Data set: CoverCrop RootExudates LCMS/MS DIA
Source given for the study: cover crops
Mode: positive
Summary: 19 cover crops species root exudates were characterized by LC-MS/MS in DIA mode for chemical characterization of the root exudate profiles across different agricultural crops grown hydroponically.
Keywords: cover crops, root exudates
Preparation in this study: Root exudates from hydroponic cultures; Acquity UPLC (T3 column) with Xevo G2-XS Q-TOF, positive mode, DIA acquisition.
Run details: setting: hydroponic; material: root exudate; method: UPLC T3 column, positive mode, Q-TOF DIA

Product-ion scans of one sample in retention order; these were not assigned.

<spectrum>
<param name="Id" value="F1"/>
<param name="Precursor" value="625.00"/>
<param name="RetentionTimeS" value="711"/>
<mzs>566.622 555.370 554.871 554.369 543.386 499.360 471.362 457.344 456.337 455.334 411.307 358.346 344.330 324.268 322.252 310.253 304.206 292.206 292.116 291.192 290.190 283.263 279.094 278.100 276.175 272.144 201.047 100.076</mzs>
<intensities>15 14 30 55 23 51 17 17 19 88 48 30 17 20 13 16 19 14 23 21 100 21 37 22 17 18 35 14</intensities>
</spectrum>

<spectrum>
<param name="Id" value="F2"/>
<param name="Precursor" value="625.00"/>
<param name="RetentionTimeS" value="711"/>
<mzs>566.621 555.370 554.871 554.370 543.386 499.359 471.364 457.344 455.334 411.307 358.347 356.331 344.332 324.267 310.253 306.221 304.206 292.205 292.116 291.193 290.190 283.263 279.094 278.100 276.174 272.143 201.046 100.076</mzs>
<intensities>15 16 31 56 19 46 19 18 62 27 33 14 20 20 15 15 16 15 28 24 100 17 37 18 15 23 33 15</intensities>
</spectrum>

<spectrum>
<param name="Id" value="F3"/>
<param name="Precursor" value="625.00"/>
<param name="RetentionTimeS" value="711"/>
<mzs>566.623 559.131 555.370 554.873 554.370 499.361 471.365 457.343 455.335 443.335 358.347 356.331 344.329 324.269 310.253 306.222 304.206 296.238 292.206 292.116 291.192 290.190 279.095 278.100 276.174 272.144 201.047 100.076</mzs>
<intensities>18 27 16 39 66 30 26 21 38 15 41 16 21 23 19 17 17 15 20 36 24 100 46 16 17 33 45 19</intensities>
</spectrum>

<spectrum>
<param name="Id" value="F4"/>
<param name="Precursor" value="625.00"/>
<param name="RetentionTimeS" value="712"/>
<mzs>561.129 560.132 559.130 555.371 554.871 554.369 499.360 471.363 457.346 455.334 358.346 356.331 344.330 324.268 322.253 310.252 306.222 304.206 292.205 292.116 291.192 290.190 279.094 276.175 274.159 272.143 201.047 100.076</mzs>
<intensities>18 25 62 18 38 65 19 29 19 19 40 18 21 22 19 19 19 20 20 35 22 100 44 17 16 41 45 22</intensities>
</spectrum>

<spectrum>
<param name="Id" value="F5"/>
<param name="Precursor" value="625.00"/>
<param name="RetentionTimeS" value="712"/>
<mzs>561.130 560.132 559.131 554.873 554.370 471.364 463.282 457.345 358.346 356.331 344.330 324.268 322.252 310.253 306.222 304.206 302.191 298.254 292.205 292.116 291.193 290.190 279.094 276.174 274.160 272.144 201.046 100.076</mzs>
<intensities>30 47 100 27 53 26 26 16 35 16 22 20 15 18 17 18 13 14 20 26 19 76 36 15 17 40 34 16</intensities>
</spectrum>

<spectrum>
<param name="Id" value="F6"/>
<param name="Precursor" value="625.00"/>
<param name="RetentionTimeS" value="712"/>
<mzs>562.130 561.129 560.131 559.130 554.871 554.370 471.364 463.281 358.346 356.331 344.329 324.267 322.252 310.253 306.223 304.206 298.253 292.204 292.116 291.193 290.190 279.093 276.175 274.159 272.143 266.999 201.047 100.076</mzs>
<intensities>9 36 46 100 18 32 16 25 21 8 13 12 9 10 10 11 9 12 11 9 43 21 9 10 25 9 21 11</intensities>
</spectrum>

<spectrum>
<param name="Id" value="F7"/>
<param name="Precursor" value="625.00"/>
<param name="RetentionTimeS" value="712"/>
<mzs>562.129 561.129 560.132 559.131 554.872 554.370 471.364 463.282 457.346 358.347 355.070 344.329 324.269 322.253 310.255 306.222 304.206 298.254 292.205 292.116 290.190 281.051 279.094 274.160 272.144 267.000 201.047 100.076</mzs>
<intensities>12 35 47 100 11 19 11 24 6 13 9 7 7 6 7 6 8 6 8 7 24 9 13 6 16 8 13 6</intensities>
</spectrum>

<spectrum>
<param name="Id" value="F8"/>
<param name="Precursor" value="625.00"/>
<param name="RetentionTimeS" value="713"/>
<mzs>562.129 561.129 560.132 559.131 554.872 554.370 471.364 464.285 463.282 443.335 358.346 356.331 355.070 344.331 324.268 322.253 304.207 292.205 292.116 290.190 281.052 279.095 278.100 272.144 266.999 207.032 201.046 100.076</mzs>
<intensities>10 34 49 100 7 15 9 5 23 4 7 5 9 6 5 5 6 6 5 17 9 11 4 10 9 5 9 6</intensities>
</spectrum>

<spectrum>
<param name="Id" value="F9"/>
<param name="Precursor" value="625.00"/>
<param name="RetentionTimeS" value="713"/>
<mzs>562.130 561.129 560.131 559.131 554.872 554.370 471.364 464.285 463.281 358.347 355.070 344.332 324.269 310.253 304.207 292.205 290.190 281.051 279.094 272.144 267.000 207.033 201.047</mzs>
<intensities>12 35 49 100 6 11 7 5 21 6 10 4 5 5 5 6 11 10 10 6 10 5 9</intensities>
</spectrum>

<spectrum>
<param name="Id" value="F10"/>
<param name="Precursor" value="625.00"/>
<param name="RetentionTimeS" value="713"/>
<mzs>562.129 561.129 560.131 559.131 554.872 554.371 471.364 464.285 463.282 358.346 355.069 344.331 292.206 290.191 283.265 281.051 279.095 278.100 266.999 207.032 201.047</mzs>
<intensities>12 34 48 100 4 8 6 5 20 4 9 4 4 10 4 9 8 5 9 5 7</intensities>
</spectrum>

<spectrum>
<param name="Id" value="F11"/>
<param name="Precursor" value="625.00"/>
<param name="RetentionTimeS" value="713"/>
<mzs>562.130 561.129 560.131 559.131 554.370 494.564 471.364 464.286 463.281 355.069 292.206 290.190 283.263 281.051 279.094 278.100 266.999 207.033 201.046</mzs>
<intensities>11 34 49 100 6 8 5 4 18 9 4 9 5 10 8 4 10 5 7</intensities>
</spectrum>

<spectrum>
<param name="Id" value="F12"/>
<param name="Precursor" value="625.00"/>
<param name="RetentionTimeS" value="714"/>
<mzs>562.130 561.130 560.131 559.131 554.369 495.569 494.566 471.365 463.281 355.070 292.206 292.116 290.190 283.263 281.051 279.094 266.999 207.033 201.047</mzs>
<intensities>12 36 50 100 7 5 17 5 16 10 4 4 7 5 10 8 9 5 8</intensities>
</spectrum>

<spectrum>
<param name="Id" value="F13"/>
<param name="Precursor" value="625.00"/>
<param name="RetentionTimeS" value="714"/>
<mzs>562.130 561.129 560.131 559.130 554.873 554.370 495.569 494.566 471.364 463.282 355.070 324.268 298.311 292.206 292.116 290.190 283.263 281.051 279.095 267.000 207.033 201.047</mzs>
<intensities>11 34 47 100 4 7 8 23 5 13 9 4 5 5 5 7 5 9 8 10 5 8</intensities>
</spectrum>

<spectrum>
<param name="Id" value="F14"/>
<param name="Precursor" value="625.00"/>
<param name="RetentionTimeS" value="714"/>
<mzs>562.131 561.130 560.132 559.131 554.871 554.370 495.570 494.566 471.364 463.282 355.070 344.331 324.270 310.254 298.311 292.206 292.116 290.191 283.263 281.051 279.095 276.176 266.999 207.033 201.047</mzs>
<intensities>11 33 48 100 4 7 10 30 5 11 9 4 5 5 6 5 6 8 5 9 10 4 9 5 10</intensities>
</spectrum>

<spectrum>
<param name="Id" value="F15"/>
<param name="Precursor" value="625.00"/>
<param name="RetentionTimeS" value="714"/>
<mzs>562.129 561.129 560.131 559.131 554.369 523.361 495.569 494.566 471.365 463.283 355.070 344.331 324.269 310.253 306.223 298.310 292.206 292.116 290.190 283.264 281.051 279.094 276.175 267.000 256.265 207.032 201.046 100.076</mzs>
<intensities>11 34 48 100 8 6 13 38 5 10 9 5 6 6 5 7 6 8 9 5 10 11 5 10 5 5 11 5</intensities>
</spectrum>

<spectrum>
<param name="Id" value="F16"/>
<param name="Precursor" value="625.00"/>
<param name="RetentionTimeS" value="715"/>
<mzs>566.623 562.130 561.129 560.131 559.131 554.370 523.360 495.569 494.565 471.365 463.282 355.070 344.330 324.269 322.253 310.254 306.222 304.206 298.311 292.206 292.115 290.190 281.051 279.094 276.175 267.000 201.046 100.076</mzs>
<intensities>7 10 33 46 100 10 9 14 42 7 8 9 7 8 6 8 6 6 7 7 12 12 9 16 10 9 15 7</intensities>
</spectrum>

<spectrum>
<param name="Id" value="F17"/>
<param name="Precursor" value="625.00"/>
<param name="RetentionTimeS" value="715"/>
<mzs>566.624 562.128 561.129 560.131 559.130 554.369 523.359 495.569 494.565 471.364 406.440 355.070 344.332 324.268 322.253 310.253 308.238 306.223 298.311 292.206 292.115 290.190 281.052 279.094 276.174 266.999 201.047 100.076</mzs>
<intensities>11 10 33 47 100 13 11 16 51 8 12 8 10 11 9 11 9 10 8 9 20 20 9 21 13 9 23 9</intensities>
</spectrum>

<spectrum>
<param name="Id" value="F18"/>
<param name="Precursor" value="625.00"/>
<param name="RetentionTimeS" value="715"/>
<mzs>570.560 566.622 561.130 560.131 559.131 554.371 523.362 495.570 494.566 471.366 443.333 406.441 356.332 344.331 324.269 322.252 312.269 310.253 308.237 306.222 304.207 292.205 292.115 290.190 279.094 276.174 201.047 100.076</mzs>
<intensities>17 16 32 47 100 18 15 19 62 13 14 43 13 15 20 17 17 16 15 17 15 16 38 35 34 22 31 18</intensities>
</spectrum>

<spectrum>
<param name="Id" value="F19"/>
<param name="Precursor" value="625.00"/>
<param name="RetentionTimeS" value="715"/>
<mzs>594.443 570.560 561.130 560.131 559.131 554.369 495.569 494.566 427.338 407.444 406.440 344.331 324.268 312.268 310.252 308.237 304.205 296.237 292.205 292.115 291.193 290.191 279.094 276.174 274.160 201.046 124.087 100.076</mzs>
<intensities>27 44 25 35 87 22 22 74 21 25 100 23 32 21 24 24 25 21 22 65 21 60 58 35 21 55 22 30</intensities>
</spectrum>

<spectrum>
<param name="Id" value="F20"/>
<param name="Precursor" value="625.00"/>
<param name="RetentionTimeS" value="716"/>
<mzs>594.444 570.561 559.132 554.370 494.567 471.366 427.339 407.444 406.440 344.331 324.269 322.253 312.269 310.310 310.254 308.237 306.223 304.207 292.115 291.192 290.190 279.094 276.175 274.159 272.144 201.047 124.087 100.076</mzs>
<intensities>32 42 34 22 43 17 20 25 100 18 28 17 20 17 23 20 19 23 53 17 62 48 28 21 18 52 17 24</intensities>
</spectrum>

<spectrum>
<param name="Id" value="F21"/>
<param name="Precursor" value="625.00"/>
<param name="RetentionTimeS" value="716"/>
<mzs>594.445 571.563 570.560 494.566 443.333 427.338 407.444 406.441 344.332 324.269 322.253 312.268 310.312 310.252 308.238 306.222 304.207 292.205 292.115 290.190 279.095 276.174 274.160 201.046 135.118 121.102 100.076 95.085</mzs>
<intensities>32 18 43 29 16 18 26 100 16 24 17 16 26 23 18 18 23 16 49 61 43 25 27 40 17 18 25 20</intensities>
</spectrum>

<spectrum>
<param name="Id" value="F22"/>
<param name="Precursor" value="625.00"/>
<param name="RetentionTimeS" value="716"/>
<mzs>594.444 570.561 494.566 427.340 407.444 406.440 324.269 312.269 310.311 310.253 308.237 304.207 293.284 292.116 290.191 279.094 276.174 275.274 274.160 201.047 135.117 121.101 109.102 100.076 97.101 95.086 83.086 81.070</mzs>
<intensities>41 46 20 22 25 100 25 21 41 25 20 25 20 55 75 51 26 24 36 47 24 26 20 30 22 31 20 20</intensities>
</spectrum>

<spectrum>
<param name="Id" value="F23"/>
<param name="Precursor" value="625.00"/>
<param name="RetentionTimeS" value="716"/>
<mzs>594.446 570.560 427.339 407.444 406.441 324.269 312.268 310.311 310.253 304.207 293.284 292.115 290.190 279.094 276.175 275.273 274.159 201.046 149.133 135.117 121.101 109.101 107.085 100.076 97.101 95.085 83.086 81.070</mzs>
<intensities>46 49 31 24 100 29 23 67 36 28 30 54 87 60 33 33 41 59 30 40 37 29 25 39 37 39 27 26</intensities>
</spectrum>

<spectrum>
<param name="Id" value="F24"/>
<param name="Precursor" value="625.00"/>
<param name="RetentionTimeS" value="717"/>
<mzs>603.444 594.444 570.561 427.339 406.440 324.269 310.311 310.252 304.206 293.284 292.116 290.190 279.094 276.175 275.273 274.159 201.046 149.133 135.117 121.101 109.101 107.086 100.076 97.101 95.086 93.070 83.086 81.070</mzs>
<intensities>39 44 45 44 100 36 89 44 37 43 53 100 66 36 50 55 61 39 56 52 38 36 44 48 57 32 43 34</intensities>
</spectrum>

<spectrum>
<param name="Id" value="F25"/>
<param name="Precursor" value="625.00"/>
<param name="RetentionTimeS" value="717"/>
<mzs>603.443 594.445 570.559 559.417 427.340 406.440 324.267 310.310 310.253 304.207 293.284 292.116 290.190 279.095 276.174 275.274 274.159 201.046 149.132 135.117 121.101 109.101 107.085 100.076 97.102 95.086 83.085 81.070</mzs>
<intensities>57 38 29 30 47 72 34 94 42 37 46 48 100 75 36 50 54 62 38 52 50 41 30 46 50 52 38 31</intensities>
</spectrum>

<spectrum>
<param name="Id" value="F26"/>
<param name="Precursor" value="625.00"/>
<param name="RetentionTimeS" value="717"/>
<mzs>603.443 559.417 515.391 427.338 406.439 324.268 310.310 310.252 304.205 293.284 292.205 292.116 290.191 279.094 276.174 275.273 274.159 201.047 149.133 135.117 121.101 109.102 107.086 100.076 97.102 95.086 83.086 81.070</mzs>
<intensities>82 54 34 68 61 37 98 51 38 45 35 50 100 81 43 59 71 73 42 56 49 44 38 45 60 55 46 37</intensities>
</spectrum>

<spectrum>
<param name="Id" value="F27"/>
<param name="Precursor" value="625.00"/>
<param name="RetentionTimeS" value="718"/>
<mzs>603.443 559.417 515.391 471.365 427.339 406.441 383.313 324.269 310.310 310.253 304.207 293.284 292.206 292.116 290.191 279.094 276.175 275.274 274.159 201.047 135.117 121.101 109.101 107.086 100.076 97.101 95.086 83.086</mzs>
<intensities>99 74 56 52 83 44 38 39 85 55 43 39 36 40 100 73 48 46 66 68 47 40 34 32 50 42 46 35</intensities>
</spectrum>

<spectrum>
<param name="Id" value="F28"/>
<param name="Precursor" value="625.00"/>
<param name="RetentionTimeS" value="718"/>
<mzs>604.446 603.442 559.416 515.391 471.365 427.339 406.441 383.312 344.330 324.269 322.253 310.310 310.252 308.236 304.206 292.205 292.115 290.190 279.094 276.175 275.273 274.159 201.046 135.117 121.101 100.076 97.101 95.085</mzs>
<intensities>30 100 97 80 75 92 32 48 30 39 28 57 50 28 40 36 43 83 66 55 28 71 61 36 33 40 31 36</intensities>
</spectrum>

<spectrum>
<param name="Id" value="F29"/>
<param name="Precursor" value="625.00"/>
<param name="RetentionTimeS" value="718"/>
<mzs>604.447 603.443 560.422 559.417 516.395 515.391 471.365 427.339 383.313 358.345 344.331 324.268 322.254 316.082 310.311 310.252 308.238 306.222 304.207 292.206 292.116 290.190 279.094 276.174 274.159 201.047 100.076 95.086</mzs>
<intensities>22 81 28 91 23 93 84 100 50 22 25 30 23 24 28 38 25 26 37 28 35 62 57 45 68 51 28 23</intensities>
</spectrum>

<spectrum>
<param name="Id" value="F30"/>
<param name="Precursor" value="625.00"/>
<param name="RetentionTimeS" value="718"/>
<mzs>603.443 560.422 559.418 516.396 515.391 472.370 471.365 428.342 427.339 383.312 372.145 358.346 344.329 324.268 316.083 310.252 308.237 306.221 304.206 296.238 292.206 292.116 290.191 279.094 276.174 274.159 201.046 100.076</mzs>
<intensities>57 22 78 23 88 23 100 20 98 46 38 20 24 23 43 31 19 19 32 22 24 29 44 48 42 66 46 23</intensities>
</spectrum>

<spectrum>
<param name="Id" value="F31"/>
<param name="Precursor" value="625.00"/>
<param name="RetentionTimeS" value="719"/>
<mzs>603.443 560.421 559.417 516.396 515.391 472.369 471.365 428.343 427.339 383.313 372.145 358.347 344.331 324.269 322.251 316.082 310.253 304.205 296.238 292.206 292.115 290.191 279.094 276.174 274.159 260.020 201.046 100.076</mzs>
<intensities>41 18 63 24 91 23 100 19 98 43 58 20 20 22 18 63 25 25 20 18 25 34 39 44 53 21 39 19</intensities>
</spectrum>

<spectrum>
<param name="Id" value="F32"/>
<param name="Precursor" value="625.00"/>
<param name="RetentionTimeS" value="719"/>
<mzs>603.442 559.418 516.396 515.391 483.344 472.368 471.365 428.344 427.339 383.313 373.148 372.145 358.346 344.331 324.268 316.082 310.254 306.221 304.207 296.237 292.116 290.190 279.094 276.175 274.159 260.020 201.047 100.076</mzs>
<intensities>26 54 19 82 18 23 100 19 90 34 16 83 18 18 20 90 18 15 26 18 23 28 38 44 50 31 35 18</intensities>
</spectrum>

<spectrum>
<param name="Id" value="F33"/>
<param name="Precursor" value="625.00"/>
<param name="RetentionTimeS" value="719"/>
<mzs>603.444 559.417 516.395 515.392 483.345 472.368 471.365 428.342 427.339 383.313 373.149 372.145 358.347 344.331 324.268 317.086 316.082 310.253 304.206 296.237 292.116 290.191 279.094 276.175 274.159 260.020 201.047 149.096</mzs>
<intensities>15 38 17 69 15 21 81 16 75 24 22 93 15 18 19 17 100 14 21 16 19 23 29 34 40 34 26 16</intensities>
</spectrum>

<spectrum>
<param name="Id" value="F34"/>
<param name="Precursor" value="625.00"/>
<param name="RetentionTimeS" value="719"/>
<mzs>559.417 516.396 515.390 472.368 471.364 427.338 383.313 373.148 372.144 358.347 344.329 324.268 317.085 316.082 310.254 308.236 306.221 304.206 296.236 292.115 290.190 279.094 276.174 274.158 260.020 201.047 149.095 100.076</mzs>
<intensities>22 11 44 14 64 53 15 22 94 14 14 16 17 100 12 11 11 16 12 15 20 28 26 28 37 24 17 12</intensities>
</spectrum>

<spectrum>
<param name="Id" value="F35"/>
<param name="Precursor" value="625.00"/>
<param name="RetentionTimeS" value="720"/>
<mzs>559.418 515.392 472.369 471.365 443.334 427.339 373.148 372.145 358.346 344.330 324.269 317.086 316.082 310.253 308.238 306.220 304.206 296.237 292.117 290.191 284.295 279.094 276.175 274.159 260.020 201.047 149.097 100.076</mzs>
<intensities>15 33 12 50 9 43 21 94 14 11 14 18 100 10 10 10 15 12 13 20 23 25 21 18 34 25 17 11</intensities>
</spectrum>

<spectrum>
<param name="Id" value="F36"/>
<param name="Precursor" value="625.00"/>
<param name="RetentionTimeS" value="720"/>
<mzs>515.391 471.366 443.333 427.339 373.148 372.145 358.347 344.332 324.269 322.253 317.085 316.083 310.253 308.237 306.221 304.207 298.254 292.116 290.191 285.299 284.295 279.094 276.175 274.160 260.020 201.047 149.096 100.076</mzs>
<intensities>23 39 11 35 21 95 17 13 15 12 17 100 12 11 13 17 11 13 24 11 59 25 18 15 35 24 15 11</intensities>
</spectrum>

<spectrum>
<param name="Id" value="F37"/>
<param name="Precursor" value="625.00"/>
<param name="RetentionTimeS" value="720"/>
<mzs>566.624 515.391 471.365 443.333 427.339 373.148 372.145 363.273 358.346 344.332 324.269 322.252 317.085 316.082 306.221 304.205 298.253 290.190 285.298 284.295 279.093 276.175 274.159 260.020 228.233 201.046 149.096 100.075</mzs>
<intensities>7 12 19 8 16 11 53 7 13 9 11 7 9 58 9 11 8 17 19 100 22 11 9 20 7 20 10 8</intensities>
</spectrum>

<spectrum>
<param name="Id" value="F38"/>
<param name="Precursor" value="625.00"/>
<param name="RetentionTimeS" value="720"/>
<mzs>515.390 471.364 427.339 372.145 358.347 324.268 316.082 306.221 304.206 290.190 285.298 284.295 279.093 276.174 260.020 201.047 100.076</mzs>
<intensities>4 6 6 18 7 5 20 5 6 10 20 100 8 5 7 9 4</intensities>
</spectrum>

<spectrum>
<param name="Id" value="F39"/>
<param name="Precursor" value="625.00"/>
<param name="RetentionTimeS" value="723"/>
<mzs>605.406 583.892 583.389 443.334 375.271 370.346 367.190 363.272 358.347 356.330 344.330 342.315 324.268 322.253 320.236 312.269 310.252 308.239 306.221 304.205 296.238 290.190 285.298 284.295 279.093 201.046 124.087 100.076</mzs>
<intensities>6 6 12 7 6 6 9 8 11 6 6 6 10 8 6 6 8 7 9 17 7 11 17 100 18 20 6 10</intensities>
</spectrum>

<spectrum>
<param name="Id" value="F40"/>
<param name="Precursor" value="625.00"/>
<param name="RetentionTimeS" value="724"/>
<mzs>583.891 583.390 443.334 383.312 370.346 367.188 363.270 358.345 356.331 344.331 324.268 322.253 320.236 312.268 310.252 308.237 306.220 304.206 296.237 292.206 290.191 288.176 285.298 284.295 279.093 201.047 124.087 100.076</mzs>
<intensities>16 31 16 15 15 20 16 26 14 17 24 17 16 16 20 17 20 45 16 16 29 15 15 100 44 43 16 22</intensities>
</spectrum>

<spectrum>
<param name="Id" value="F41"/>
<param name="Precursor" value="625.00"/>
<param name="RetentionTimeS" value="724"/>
<mzs>605.406 583.893 583.390 443.334 420.456 370.346 367.191 363.272 358.346 344.328 336.268 324.268 322.252 320.237 312.270 310.254 308.237 306.221 304.206 296.237 292.206 290.189 288.174 284.295 279.093 201.046 124.088 100.076</mzs>
<intensities>33 50 77 35 32 35 49 38 66 40 32 55 41 31 36 45 39 46 100 40 33 67 34 96 88 96 34 50</intensities>
</spectrum>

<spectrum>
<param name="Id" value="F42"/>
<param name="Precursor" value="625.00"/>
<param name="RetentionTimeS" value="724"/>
<mzs>605.406 583.892 583.392 443.336 420.455 375.272 370.347 367.189 363.271 358.346 356.329 344.330 324.269 322.253 320.235 312.270 310.253 308.237 306.221 304.206 296.238 292.206 290.191 288.175 284.294 279.093 201.046 100.076</mzs>
<intensities>33 55 94 37 58 33 35 44 39 71 34 42 56 44 34 40 42 39 48 100 46 33 74 37 43 95 87 49</intensities>
</spectrum>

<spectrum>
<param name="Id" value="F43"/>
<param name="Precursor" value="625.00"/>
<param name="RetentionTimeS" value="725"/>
<mzs>584.576 583.893 583.391 443.334 420.456 370.347 367.190 363.273 358.345 356.331 344.330 334.311 324.268 322.251 320.237 312.267 310.253 308.238 306.221 304.205 296.238 292.205 290.190 288.175 279.093 201.046 124.086 100.076</mzs>
<intensities>40 48 95 42 71 40 39 39 76 32 39 32 48 40 29 34 41 36 47 99 51 34 69 36 97 100 33 56</intensities>
</spectrum>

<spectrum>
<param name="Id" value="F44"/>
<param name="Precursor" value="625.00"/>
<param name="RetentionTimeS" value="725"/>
<mzs>584.576 583.892 583.390 443.332 420.456 370.346 367.190 363.272 358.346 356.330 344.329 334.310 324.267 322.252 320.237 312.268 310.253 308.237 306.223 304.206 296.237 292.205 290.190 288.176 279.093 201.046 124.088 100.076</mzs>
<intensities>45 62 100 32 86 37 41 36 74 33 40 35 44 39 33 37 42 44 34 86 51 43 65 34 96 90 31 44</intensities>
</spectrum>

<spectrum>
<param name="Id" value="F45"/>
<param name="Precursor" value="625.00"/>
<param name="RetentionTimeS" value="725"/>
<mzs>584.575 583.893 583.390 443.334 420.456 375.271 370.346 367.189 363.271 358.346 356.331 344.332 334.311 324.268 322.254 320.238 312.269 310.254 308.238 306.220 304.206 296.237 292.207 290.190 279.093 201.047 124.087 100.076</mzs>
<intensities>42 63 100 29 89 28 32 41 29 64 29 38 34 46 37 31 39 44 41 46 77 47 34 61 98 95 36 44</intensities>
</spectrum>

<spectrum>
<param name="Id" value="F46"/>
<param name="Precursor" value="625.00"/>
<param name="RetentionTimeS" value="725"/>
<mzs>584.577 583.893 583.390 540.464 443.334 420.456 375.271 370.347 367.189 358.347 356.332 344.329 334.310 324.269 322.253 320.237 312.269 310.252 308.238 306.221 304.206 296.237 292.206 290.190 279.094 201.046 124.087 100.076</mzs>
<intensities>41 63 100 27 27 74 25 32 35 62 29 33 36 39 34 28 31 37 32 39 57 48 32 50 79 81 30 43</intensities>
</spectrum>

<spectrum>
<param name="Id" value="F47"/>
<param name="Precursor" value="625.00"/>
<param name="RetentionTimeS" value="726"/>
<mzs>584.575 583.892 583.390 540.462 457.349 443.333 420.456 370.346 367.189 358.346 344.330 334.309 324.268 322.252 320.237 312.268 310.253 308.237 306.220 304.206 302.190 296.237 292.205 290.191 279.094 201.047 124.087 100.076</mzs>
<intensities>32 60 100 34 27 32 60 27 30 57 32 31 38 29 28 30 35 34 32 52 27 49 29 48 79 73 27 38</intensities>
</spectrum>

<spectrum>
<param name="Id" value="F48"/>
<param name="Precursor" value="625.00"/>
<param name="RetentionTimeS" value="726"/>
<mzs>584.576 584.393 583.892 583.391 540.461 427.318 420.456 370.346 367.188 358.346 356.329 344.330 334.311 324.268 322.253 312.268 310.253 308.238 306.222 304.206 302.192 296.238 292.206 290.190 279.094 201.046 124.086 100.076</mzs>
<intensities>24 24 58 100 33 24 46 25 27 53 24 29 28 30 32 23 35 31 31 36 27 37 28 45 73 63 24 38</intensities>
</spectrum>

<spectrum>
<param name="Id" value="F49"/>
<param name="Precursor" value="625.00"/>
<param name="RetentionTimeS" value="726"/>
<mzs>584.393 583.893 583.391 540.462 443.335 420.455 370.346 367.190 358.346 356.332 344.332 334.310 324.269 322.252 320.236 310.253 308.238 306.220 304.206 302.191 298.311 296.237 292.206 290.191 279.094 201.046 124.087 100.076</mzs>
<intensities>24 65 100 40 27 32 28 30 51 25 27 28 32 26 22 37 32 30 39 25 24 33 26 50 73 72 26 32</intensities>
</spectrum>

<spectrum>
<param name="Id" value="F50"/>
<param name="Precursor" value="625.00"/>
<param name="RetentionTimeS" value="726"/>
<mzs>584.394 583.893 583.391 540.461 443.336 420.456 370.347 367.189 358.346 344.331 334.310 324.269 322.252 320.237 312.268 310.253 308.237 306.221 304.206 302.190 298.310 296.237 292.206 290.191 279.093 201.046 124.087 100.076</mzs>
<intensities>27 62 100 33 25 27 24 27 50 28 22 33 27 23 22 35 28 30 35 30 23 31 24 47 76 71 24 32</intensities>
</spectrum>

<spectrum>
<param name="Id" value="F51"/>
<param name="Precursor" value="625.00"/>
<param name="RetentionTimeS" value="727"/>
<mzs>584.391 583.893 583.390 540.462 443.334 375.271 370.346 367.190 363.272 358.346 344.331 334.311 324.268 322.252 320.236 310.253 308.237 306.222 304.207 302.192 298.311 296.237 292.206 290.191 279.094 201.047 124.087 100.076</mzs>
<intensities>21 53 100 23 26 20 22 25 19 42 21 21 27 26 21 31 24 25 30 27 21 24 20 47 59 61 23 29</intensities>
</spectrum>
